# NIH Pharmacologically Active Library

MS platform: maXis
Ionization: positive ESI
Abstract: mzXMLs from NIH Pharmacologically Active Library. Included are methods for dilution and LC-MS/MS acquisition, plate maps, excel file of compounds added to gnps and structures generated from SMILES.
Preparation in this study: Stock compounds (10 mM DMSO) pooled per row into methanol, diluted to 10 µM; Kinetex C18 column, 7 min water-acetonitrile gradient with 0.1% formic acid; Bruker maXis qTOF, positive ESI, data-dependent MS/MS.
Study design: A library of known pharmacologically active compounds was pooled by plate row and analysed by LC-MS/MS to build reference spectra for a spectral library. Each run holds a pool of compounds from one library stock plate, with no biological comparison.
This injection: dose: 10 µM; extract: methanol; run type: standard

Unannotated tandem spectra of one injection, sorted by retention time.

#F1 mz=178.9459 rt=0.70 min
70.212	8
100.999	100
104.944	42

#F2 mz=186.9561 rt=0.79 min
105.912	30
117.962	54
118.969	43
120.940	34
126.965	100
129.898	35
134.944	44
158.953	44

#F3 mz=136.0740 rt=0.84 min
119.959	100

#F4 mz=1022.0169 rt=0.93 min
100.997	28
161.014	31
479.125	24
507.866	23
615.736	21
639.570	32
657.661	26
756.738	31
761.707	23
793.620	19
814.768	19
859.598	19
911.663	19
943.986	100
945.008	33
945.994	23
947.525	19
960.158	18

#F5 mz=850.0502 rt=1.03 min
107.964	43
189.010	43
245.929	39
287.879	35
313.993	31
334.978	47
442.181	44
444.998	52
451.948	46
463.762	40
588.906	39
614.759	39
640.713	39
656.997	31
691.623	38
807.993	100
813.524	32
821.440	44

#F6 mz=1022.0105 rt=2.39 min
252.319	30
255.150	29
495.744	30
541.758	20
658.959	23
661.618	21
832.045	14
870.011	15
943.992	100
944.569	9
944.975	29

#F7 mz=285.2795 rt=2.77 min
135.120	12
162.904	12
164.044	13
182.072	35
196.085	12
196.093	18
202.045	20
206.068	12
210.065	21
214.044	12
222.967	11
225.090	56
226.090	11
230.036	18
239.025	13
254.931	12
257.079	92
273.055	100

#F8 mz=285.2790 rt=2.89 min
146.036	3
155.058	7
181.061	3
182.071	25
185.054	4
196.085	11
197.056	3
198.064	4
202.039	4
210.065	41
214.050	3
224.081	3
225.088	43
230.037	24
241.082	6
257.078	66
258.028	3
273.055	100

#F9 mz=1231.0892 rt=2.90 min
295.038	48
296.039	18
310.062	100
310.672	22
311.060	26
312.056	20
312.074	20
516.917	21
712.847	15
798.730	20
812.787	21
943.975	15
946.545	26
960.873	19
984.967	19
1011.738	17
1228.936	16
1229.016	30

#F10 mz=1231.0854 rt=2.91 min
135.009	24
211.761	12
283.138	21
295.038	14
296.040	28
297.044	20
310.060	100
311.066	18
328.079	15
517.982	14
600.956	18
657.407	14
834.879	14
943.091	13
984.967	33
1022.671	12
1048.302	20
1229.004	35

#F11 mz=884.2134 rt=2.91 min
191.069	21
235.087	15
268.323	16
281.058	17
295.037	55
296.025	14
310.060	100
311.063	32
312.050	15
319.171	12
358.872	11
530.707	14
532.699	17
561.830	13
605.733	17
625.675	22
729.089	15
734.743	12

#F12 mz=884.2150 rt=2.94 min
107.971	10
140.004	9
270.135	11
295.033	59
296.040	19
297.025	12
309.968	9
310.003	8
310.061	100
311.061	26
312.049	10
313.065	16
324.914	9
446.192	8
542.876	8
620.686	8
626.736	8
761.021	9

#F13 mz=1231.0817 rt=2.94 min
172.149	12
178.197	11
187.059	20
295.038	10
309.940	11
310.059	100
311.060	15
330.966	13
380.255	14
501.175	12
881.787	11
895.647	13
945.017	12
970.269	12
993.445	10
1097.053	17
1228.988	26
1229.126	10

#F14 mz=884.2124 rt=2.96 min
90.959	6
206.142	9
217.755	7
225.787	7
262.996	9
294.109	9
295.040	60
295.213	8
295.682	7
296.039	6
297.036	11
310.062	100
311.065	49
312.034	7
315.183	7
329.064	7
527.181	8
709.710	7

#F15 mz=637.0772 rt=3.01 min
156.942	28
304.022	28
350.818	28
355.978	28
362.984	38
365.124	27
368.016	37
423.032	37
459.055	32
520.499	56
530.037	28
543.053	100
543.089	37
544.058	48
545.067	51
607.020	33
609.009	46
619.942	31

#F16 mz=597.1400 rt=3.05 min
72.928	4
144.909	4
183.173	3
201.022	3
240.294	4
247.067	4
291.358	4
292.956	4
295.037	100
296.039	15
297.034	10
310.062	66
311.060	17
312.061	8
313.043	5
346.859	3
364.436	4
374.073	3

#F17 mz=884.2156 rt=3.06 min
168.822	1
230.147	1
267.286	1
269.050	1
292.865	1
294.902	1
295.037	39
296.042	5
297.033	4
298.023	1
310.061	100
311.064	22
312.057	4
313.048	1

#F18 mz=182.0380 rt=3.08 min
57.065	19
61.967	10
98.962	12
100.928	14
110.999	35
112.997	15
113.962	13
114.957	14
124.050	15
126.967	12
129.004	8
138.995	100
140.004	12
141.002	12
148.048	22
148.099	18
158.098	18
158.970	16

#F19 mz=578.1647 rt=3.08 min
153.900	21
197.046	20
225.118	26
238.130	22
239.049	22
250.829	32
250.905	24
279.113	23
292.089	26
295.035	100
296.041	46
297.045	29
303.207	23
310.062	67
311.059	18
446.928	22
472.911	20
479.169	19

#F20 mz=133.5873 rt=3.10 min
84.033	30
87.994	31
91.051	41
91.976	34
92.052	31
97.043	38
103.050	72
104.049	91
109.043	35
110.047	34
113.038	57
115.054	83
116.053	31
118.055	31
119.059	100
127.055	38
130.065	59
131.061	61

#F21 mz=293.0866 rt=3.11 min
95.063	24
104.051	20
117.960	24
138.944	29
146.097	28
147.105	24
158.098	69
158.136	10
172.073	23
173.105	27
184.080	29
195.071	15
201.102	100
207.996	35
224.143	16
250.105	18
255.116	24
262.035	29

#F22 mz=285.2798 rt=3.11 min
89.120	23
95.086	25
98.922	25
99.901	23
115.999	26
144.062	25
150.951	31
164.047	24
182.073	65
196.086	36
210.064	100
220.957	25
224.089	23
225.090	61
230.040	45
257.076	79
258.087	24
273.057	85

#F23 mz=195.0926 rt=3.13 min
115.052	45
116.050	46
117.058	38
120.951	36
139.051	46
141.058	42
141.951	36
152.060	76
158.043	40
164.044	38
165.998	59
166.067	48
167.070	100
168.076	55
179.061	37
180.062	37
193.016	67
193.076	67

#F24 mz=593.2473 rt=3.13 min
156.937	17
183.004	24
195.094	20
235.126	17
249.130	18
262.132	100
264.150	64
265.166	18
266.170	44
326.075	21
328.085	74
329.085	23
330.085	16
344.080	63
346.081	65
354.081	55
455.842	21
468.830	16

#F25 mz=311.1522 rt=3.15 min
93.962	14
95.061	12
135.048	15
138.972	12
144.072	14
165.168	14
171.096	11
174.145	11
177.884	13
180.070	12
181.075	11
199.087	100
200.084	16
201.090	13
205.027	12
209.096	11
214.921	12
217.099	17

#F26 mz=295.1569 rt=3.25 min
72.065	20
95.059	46
143.066	36
146.091	63
155.077	26
158.094	71
167.089	21
168.080	26
172.076	48
172.099	20
173.105	30
183.089	21
184.074	34
184.093	21
199.088	28
201.101	100
202.102	50
262.083	19

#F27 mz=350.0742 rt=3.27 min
182.067	15
209.145	9
244.065	20
272.061	15
273.058	12
274.059	17
287.079	18
288.085	10
289.077	14
292.031	21
319.067	55
320.069	19
321.067	17
322.072	15
335.046	100
336.051	18
337.046	38
338.030	10

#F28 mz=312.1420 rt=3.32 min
122.072	23
137.062	20
141.072	18
162.097	19
172.975	19
174.091	18
177.075	18
179.086	19
189.078	100
190.073	19
203.048	43
205.074	19
220.087	19
226.113	20
239.074	19
265.234	19
292.093	28
294.106	19

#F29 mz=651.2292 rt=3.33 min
156.987	27
172.073	15
177.004	15
187.010	16
187.803	18
189.052	15
199.085	13
221.107	13
281.020	16
283.037	14
355.063	32
357.073	100
358.073	30
359.069	51
375.092	19
412.148	13
532.758	14
573.335	15

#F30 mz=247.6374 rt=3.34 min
77.968	17
89.041	16
91.055	17
94.065	17
99.090	17
100.099	17
107.892	16
118.042	41
118.065	16
119.048	100
121.076	39
138.974	16
148.110	19
176.932	19
198.098	19
209.079	18
234.093	16
246.092	16

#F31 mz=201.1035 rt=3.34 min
115.057	27
117.068	29
119.017	31
127.933	30
129.064	31
131.070	51
137.028	39
142.059	30
143.071	68
144.080	65
146.092	59
155.055	38
158.093	100
172.077	45
173.080	51
173.107	55
181.072	29
201.102	29

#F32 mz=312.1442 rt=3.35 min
65.888	22
113.956	26
152.058	27
174.057	26
174.091	24
181.065	29
188.064	39
189.075	100
190.076	24
219.022	24
222.907	30
228.093	25
231.099	27
234.092	31
250.092	26
255.077	29
272.107	44
288.108	27

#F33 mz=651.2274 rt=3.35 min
108.941	20
141.991	17
186.996	18
204.016	18
226.074	19
234.903	19
253.262	19
263.977	19
279.013	21
356.079	18
357.078	100
358.082	45
359.076	29
375.052	18
446.464	18
456.793	19
577.854	18
579.419	19

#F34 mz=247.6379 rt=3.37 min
89.063	24
90.048	23
104.044	23
118.041	63
119.048	100
121.077	59
131.058	30
132.079	33
147.066	24
149.040	24
156.061	51
158.067	29
167.053	25
170.100	24
173.094	35
194.091	23
232.096	25
245.081	33

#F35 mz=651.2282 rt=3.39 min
132.988	34
176.813	36
190.005	34
197.885	32
223.112	29
301.116	30
330.878	33
350.136	29
357.074	100
358.072	53
359.071	74
375.090	31
432.930	29
451.487	36
456.177	31
473.863	29
516.250	42
621.354	41

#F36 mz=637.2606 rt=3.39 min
146.095	47
175.091	34
187.882	32
274.074	37
295.705	32
300.820	38
301.128	57
302.123	33
341.233	33
356.057	35
363.133	100
364.132	37
380.138	31
392.787	31
434.169	37
488.810	31
619.242	69
635.238	43

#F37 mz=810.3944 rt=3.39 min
59.023	4
107.966	4
109.032	4
133.986	4
157.069	3
207.837	4
213.121	4
261.715	3
275.060	4
290.092	3
316.119	4
316.895	3
317.135	100
318.143	30
319.137	4
516.257	10
517.257	5
532.207	4

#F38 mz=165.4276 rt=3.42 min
89.037	60
90.047	97
103.050	56
104.051	57
115.055	92
118.043	100
118.064	55
122.080	56
133.060	59
135.067	54
144.050	62
146.058	55
148.086	57
149.896	52
155.052	57
156.051	93
157.069	61
158.070	94

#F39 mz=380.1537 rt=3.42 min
119.049	37
214.997	29
219.005	35
219.025	27
248.131	36
254.997	35
255.032	38
263.018	43
266.980	45
270.001	39
272.019	43
274.005	43
293.048	27
293.144	38
301.121	100
302.130	31
323.025	26
348.042	32

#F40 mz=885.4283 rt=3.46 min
133.059	6
188.106	5
309.130	6
337.939	6
367.169	6
369.189	6
379.180	6
401.824	6
404.206	6
441.106	6
537.407	6
551.240	6
565.235	6
566.248	9
602.639	6
607.276	100
608.279	24
609.277	10

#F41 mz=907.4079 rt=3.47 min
112.900	7
128.939	5
151.950	7
221.812	6
301.020	5
301.126	100
302.128	20
303.135	5
330.115	5
493.777	7
510.026	6
538.765	6
579.755	6
607.275	5
629.261	18
629.972	5
632.317	6
640.819	5

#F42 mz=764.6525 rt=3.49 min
158.021	9
159.075	10
167.076	9
190.082	10
213.084	8
266.090	9
289.120	9
303.136	20
303.994	11
304.143	100
305.145	23
325.147	9
365.219	9
370.173	9
562.214	12
564.213	22
564.247	24
607.274	17

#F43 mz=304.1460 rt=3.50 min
107.049	52
115.054	38
122.073	53
148.075	41
152.060	30
160.076	32
165.069	52
166.075	35
174.091	53
178.077	40
190.084	100
195.079	34
211.075	43
221.057	35
225.090	40
227.107	32
235.075	31
236.084	38

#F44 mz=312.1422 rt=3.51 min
105.072	42
115.058	37
145.062	48
146.090	36
159.074	35
160.071	44
161.081	40
162.088	35
165.073	43
174.090	38
182.079	36
189.078	75
190.087	83
204.101	34
211.072	42
219.073	40
227.106	100
282.122	42

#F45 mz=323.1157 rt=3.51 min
95.058	41
103.053	19
105.072	36
107.049	34
115.056	19
131.084	18
133.063	37
148.077	18
174.128	17
176.142	34
183.057	24
183.096	20
201.064	24
202.049	36
229.060	40
292.159	17
293.173	19
308.199	100

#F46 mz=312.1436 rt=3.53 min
135.129	24
146.093	33
160.075	23
162.092	35
165.053	23
189.080	45
190.086	100
193.069	21
204.084	26
205.065	31
206.077	28
219.077	28
227.098	23
238.100	21
252.105	28
266.058	20
267.094	21
281.081	33

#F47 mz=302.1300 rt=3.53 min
107.052	31
118.044	19
119.043	19
128.071	19
146.102	22
159.025	20
174.071	22
175.060	24
181.094	19
181.963	19
182.068	100
183.083	24
190.090	28
205.061	27
222.096	26
237.086	28
272.098	26
296.116	21

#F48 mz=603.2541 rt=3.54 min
207.081	38
253.119	36
266.058	38
266.126	38
275.084	37
350.144	58
384.129	36
398.166	45
399.180	50
466.338	42
525.191	66
542.166	51
564.220	47
571.238	62
572.223	42
573.231	100
574.236	69
575.233	56

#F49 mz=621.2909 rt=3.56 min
134.910	74
177.109	64
205.132	62
217.147	69
253.115	70
255.096	66
279.944	78
293.107	64
322.139	71
324.154	79
365.151	78
379.163	63
400.143	62
403.158	63
515.172	64
518.222	62
591.261	67
605.271	100

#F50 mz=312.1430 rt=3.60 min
116.060	19
121.065	22
131.049	19
144.080	18
159.064	19
160.077	23
162.090	31
174.089	26
176.070	19
178.076	18
179.085	25
189.075	36
190.086	100
207.077	22
211.072	25
213.090	26
223.075	22
227.107	31

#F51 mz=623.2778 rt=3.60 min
137.059	52
176.062	48
193.074	45
203.056	50
205.064	51
227.105	45
306.111	48
350.134	64
365.152	50
379.109	72
380.175	94
548.211	55
550.223	61
576.217	100
605.266	72
605.277	92
606.278	90
621.254	73

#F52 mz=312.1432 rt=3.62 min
109.064	69
131.072	56
159.069	67
160.068	59
165.070	55
167.080	54
174.090	100
189.074	64
190.080	95
206.070	63
211.071	78
223.078	79
224.081	82
233.095	56
235.069	53
251.073	52
291.123	65
294.104	65

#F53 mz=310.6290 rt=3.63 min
121.063	26
124.054	17
132.079	17
152.056	16
160.077	24
164.072	21
174.088	22
177.075	15
189.076	21
190.083	100
204.864	15
219.078	30
221.075	14
227.099	18
238.097	16
267.098	20
282.157	15
295.084	22

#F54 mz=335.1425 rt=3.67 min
91.054	29
106.040	100
108.002	19
108.040	69
159.071	19
161.079	18
164.042	20
174.085	19
193.077	20
195.080	19
211.075	45
213.093	56
223.057	23
227.105	22
239.070	19
250.152	21
252.075	27
324.114	21

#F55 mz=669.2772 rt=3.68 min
106.043	34
108.040	52
190.081	31
191.089	27
350.135	25
351.147	22
371.871	26
384.161	23
386.168	26
400.191	26
481.887	22
544.222	21
562.213	23
576.239	30
578.242	60
579.255	27
634.301	25
669.271	100

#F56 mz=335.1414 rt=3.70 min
95.055	15
106.041	100
107.045	30
181.054	15
181.108	18
187.084	17
194.046	17
207.068	24
213.096	18
219.029	16
223.094	17
224.089	17
225.055	17
237.089	24
267.049	18
289.120	16
322.146	16
327.146	15

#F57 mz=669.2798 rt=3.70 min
106.043	62
159.106	21
170.100	22
174.092	46
189.106	21
191.093	25
241.078	24
241.120	22
367.152	27
386.188	21
576.243	24
577.228	37
578.233	31
579.247	27
605.263	31
622.219	22
633.287	35
669.273	100

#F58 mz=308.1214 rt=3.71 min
107.048	99
119.073	45
130.067	45
132.076	53
135.040	100
136.047	44
153.061	59
158.096	53
165.065	53
168.918	44
178.081	52
180.105	50
199.088	63
200.077	53
210.957	44
219.094	48
277.132	70
305.116	45

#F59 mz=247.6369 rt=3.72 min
47.898	73
89.042	58
90.052	72
118.039	92
119.051	70
121.070	92
145.076	59
147.075	65
148.084	56
171.070	66
173.089	70
205.115	73
219.035	83
220.111	56
234.088	79
239.942	99
245.072	100
246.093	62

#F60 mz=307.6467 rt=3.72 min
47.917	26
68.003	26
107.048	41
108.047	45
114.959	26
131.061	26
135.044	100
154.060	26
198.070	25
203.110	24
216.887	36
221.101	36
222.087	49
255.058	35
261.117	29
265.124	25
278.139	23
297.114	24

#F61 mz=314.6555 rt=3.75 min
85.993	34
90.050	33
107.048	100
132.056	26
135.043	99
149.037	28
165.009	40
184.058	27
190.079	27
197.919	33
209.111	25
211.104	24
223.107	31
249.103	26
264.075	25
273.104	32
277.132	45
278.151	32

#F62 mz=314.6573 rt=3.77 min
95.003	32
99.968	28
105.034	26
107.051	100
119.050	73
131.054	48
135.044	47
136.978	32
146.053	54
167.079	28
174.072	26
197.077	28
238.105	27
256.080	42
261.106	46
271.049	34
277.133	43
304.123	27

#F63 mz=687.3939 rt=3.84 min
151.073	10
174.129	10
176.141	27
177.147	8
233.897	8
271.930	9
300.941	11
307.129	9
308.199	75
309.194	15
326.211	100
327.211	17
328.222	9
352.087	9
354.868	10
416.800	9
514.685	9
516.483	11

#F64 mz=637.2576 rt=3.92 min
174.086	76
199.113	44
218.052	46
241.078	48
264.101	43
346.106	46
352.106	58
353.127	53
381.144	70
395.142	46
506.168	45
533.199	49
548.195	44
548.238	50
577.993	51
591.247	64
620.279	100
635.226	45

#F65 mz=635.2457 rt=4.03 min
92.117	57
174.089	84
175.098	60
213.088	60
249.049	60
251.072	57
269.123	53
336.110	60
349.114	100
380.131	68
408.121	73
409.134	54
531.143	60
576.197	64
578.194	57
592.208	67
607.242	85
635.241	53

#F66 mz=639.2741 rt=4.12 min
174.088	23
202.085	24
227.105	94
228.108	20
241.119	24
321.096	32
350.105	30
352.115	78
353.118	20
393.140	37
395.158	100
396.159	66
400.193	24
534.189	25
535.170	20
578.215	58
579.219	25
621.254	30

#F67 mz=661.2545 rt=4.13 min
167.061	24
198.255	23
199.064	26
228.062	72
232.084	23
373.124	22
374.123	23
387.126	49
388.139	42
389.146	100
390.158	33
396.171	27
403.138	21
511.817	23
522.744	21
539.777	23
631.229	32
661.250	79

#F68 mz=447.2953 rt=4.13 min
100.066	85
161.088	94
223.139	64
265.117	32
265.931	100
266.974	75
295.678	89
307.094	81
310.350	55
324.867	87
331.208	83
347.060	94
360.098	72
397.777	89
401.131	66
412.213	83
422.708	66
445.292	53

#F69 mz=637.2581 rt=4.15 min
174.091	25
211.079	25
243.102	26
263.114	26
322.092	25
338.098	30
352.116	58
379.117	29
393.141	26
394.144	26
395.158	39
396.152	30
548.197	26
560.212	25
578.217	100
579.213	46
580.220	33
637.260	41

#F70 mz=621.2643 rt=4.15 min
130.074	51
146.936	45
175.042	46
178.078	48
187.051	56
210.925	59
284.076	46
293.073	48
364.112	49
399.181	48
437.078	46
520.418	52
558.198	58
560.222	59
579.215	60
590.223	98
591.224	100
619.250	51

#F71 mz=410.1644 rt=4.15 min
64.073	13
105.036	14
132.954	16
133.027	100
134.031	35
141.885	14
156.053	15
176.039	17
236.067	15
250.073	16
250.313	18
259.100	28
260.098	31
261.109	30
309.846	14
335.107	17
356.264	18
392.150	37

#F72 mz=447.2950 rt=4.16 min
125.028	30
131.002	26
159.978	27
170.108	27
241.041	17
269.171	23
283.020	31
284.073	19
306.822	15
309.093	21
315.166	13
340.936	19
343.170	27
360.836	12
364.326	19
391.117	17
425.119	24
447.290	100

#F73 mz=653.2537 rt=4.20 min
119.047	40
160.071	40
188.068	79
203.096	43
207.084	42
227.112	51
257.085	54
335.108	54
353.121	75
365.086	41
395.146	59
401.119	44
579.243	46
592.228	67
595.208	56
604.193	50
635.236	67
653.248	100

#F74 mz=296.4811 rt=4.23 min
89.046	51
107.069	57
119.045	63
131.063	49
138.051	56
145.084	59
145.987	50
149.127	46
173.092	46
187.784	45
201.097	67
204.082	41
209.056	41
221.107	43
222.090	47
262.105	100
277.126	80
278.134	59
